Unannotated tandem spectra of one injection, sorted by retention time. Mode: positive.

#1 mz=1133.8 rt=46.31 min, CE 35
m/e;I(rel) %
665.2;3
1043.5;2
1044.5;2
1101.5;100
1102.5;55

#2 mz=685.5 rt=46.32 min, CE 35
m/e;I(rel) %
313.4;3
317.3;9
571.4;10
572.5;20
573.5;100
574.6;4

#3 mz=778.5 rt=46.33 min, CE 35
m/e;I(rel) %
349.2;52
501.2;100
504.1;54
518.5;55
574.6;63
575.6;58
664.6;50
693.4;92
705.3;56
717.7;55
747.4;53
758.2;58
760.4;58
761.6;78

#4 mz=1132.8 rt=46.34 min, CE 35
m/e;I(rel) %
665.1;2
1043.5;5
1101.5;100
1102.5;4

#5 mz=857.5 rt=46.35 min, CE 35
m/e;I(rel) %
579.2;2
595.5;4
597.5;100
598.5;7

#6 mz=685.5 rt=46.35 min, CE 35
m/e;I(rel) %
313.3;4
317.3;21
318.2;3
556.1;3
571.5;15
572.6;47
573.5;100
574.5;9
587.3;3
649.4;3
665.8;7
666.7;3
667.5;3

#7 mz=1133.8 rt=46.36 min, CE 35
m/e;I(rel) %
665.5;3
1043.3;4
1044.4;4
1101.4;100
1102.6;45

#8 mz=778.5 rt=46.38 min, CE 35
m/e;I(rel) %
337.0;26
367.2;27
375.8;36
463.8;30
500.5;100
518.5;31
575.7;45
647.4;24
651.4;38
664.5;24
665.5;36
666.5;25
728.2;30
759.4;35

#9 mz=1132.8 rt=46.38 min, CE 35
m/e;I(rel) %
665.4;4
1043.2;3
1083.8;2
1101.5;100
1102.5;4

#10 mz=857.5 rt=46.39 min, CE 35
m/e;I(rel) %
317.3;3
595.7;8
596.6;10
597.5;100
598.5;7
840.7;2

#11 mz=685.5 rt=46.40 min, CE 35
m/e;I(rel) %
261.4;4
317.3;14
571.5;10
572.6;34
573.5;100
574.6;7
666.6;5

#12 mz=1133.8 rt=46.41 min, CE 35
m/e;I(rel) %
1043.4;2
1101.5;100
1102.5;54

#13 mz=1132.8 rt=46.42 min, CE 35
m/e;I(rel) %
892.4;2
1043.3;2
1101.5;100
1102.5;4

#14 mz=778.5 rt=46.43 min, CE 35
m/e;I(rel) %
308.1;40
443.5;37
500.3;96
518.6;79
531.6;50
595.7;45
617.2;55
665.7;100
667.6;44
698.4;42
725.4;42
742.2;59
758.6;45
759.8;81

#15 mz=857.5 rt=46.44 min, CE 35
m/e;I(rel) %
317.4;9
577.6;7
595.5;11
596.9;36
597.6;100
598.7;13

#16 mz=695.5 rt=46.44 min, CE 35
m/e;I(rel) %
317.5;2
337.3;2
523.6;2
595.5;23
596.5;18
597.5;100
598.6;27
677.5;3

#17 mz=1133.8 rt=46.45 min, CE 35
m/e;I(rel) %
665.2;2
892.6;2
1043.4;3
1044.6;4
1101.4;100
1102.6;53

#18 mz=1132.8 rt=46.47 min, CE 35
m/e;I(rel) %
665.5;3
1043.5;3
1101.5;100
1102.5;5

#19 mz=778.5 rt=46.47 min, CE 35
m/e;I(rel) %
235.2;58
376.1;49
413.3;64
449.7;46
500.4;100
517.7;73
520.4;48
566.9;44
593.5;72
605.4;77
614.4;91
664.5;52
698.2;47
740.6;81

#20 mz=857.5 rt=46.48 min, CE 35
m/e;I(rel) %
317.4;3
337.5;3
577.3;4
595.6;3
596.9;15
597.6;100
598.4;10
599.3;5
613.7;2
632.5;2
839.6;3

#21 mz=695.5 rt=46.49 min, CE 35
m/e;I(rel) %
523.3;2
595.5;15
596.7;18
597.5;100
598.5;28
677.4;4

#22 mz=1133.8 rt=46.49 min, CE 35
m/e;I(rel) %
665.4;2
1043.6;3
1101.4;100
1102.5;48

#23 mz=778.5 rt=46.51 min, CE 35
m/e;I(rel) %
375.8;23
500.3;100
501.5;32
506.4;30
518.5;26
573.7;46
660.6;23
666.7;36
681.8;34
709.3;40
711.3;38
742.5;22
759.3;58
761.6;27

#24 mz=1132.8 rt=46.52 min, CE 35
m/e;I(rel) %
1043.6;4
1083.6;2
1101.4;100
1102.6;4

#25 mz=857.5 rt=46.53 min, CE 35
m/e;I(rel) %
317.3;7
337.0;2
577.4;3
595.4;11
596.7;14
597.5;100
598.7;13
632.6;4

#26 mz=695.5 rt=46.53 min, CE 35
m/e;I(rel) %
317.4;3
595.5;17
596.7;20
597.5;100
598.5;30
676.2;2
677.5;3

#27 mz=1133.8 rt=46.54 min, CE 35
m/e;I(rel) %
1043.4;3
1044.6;2
1083.6;2
1101.5;100
1102.5;55

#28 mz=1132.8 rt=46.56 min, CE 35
m/e;I(rel) %
1043.6;4
1101.5;100
1102.5;3

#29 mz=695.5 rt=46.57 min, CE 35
m/e;I(rel) %
317.4;3
595.5;18
596.7;22
597.6;100
598.5;30
675.7;3
677.6;3

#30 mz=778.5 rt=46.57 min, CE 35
m/e;I(rel) %
437.7;26
454.0;42
491.4;33
500.3;95
548.0;100
620.7;30
631.5;31
665.2;61
666.4;53
680.5;30
723.4;34
742.4;34
745.9;30
760.3;42

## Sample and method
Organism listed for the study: Glycine max
Instrument: LTQ-FT (Thermo Fisher Scientific)
Sample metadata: organism: Glycine max; tissue: green seed; cultivar: Tanbakuro
Data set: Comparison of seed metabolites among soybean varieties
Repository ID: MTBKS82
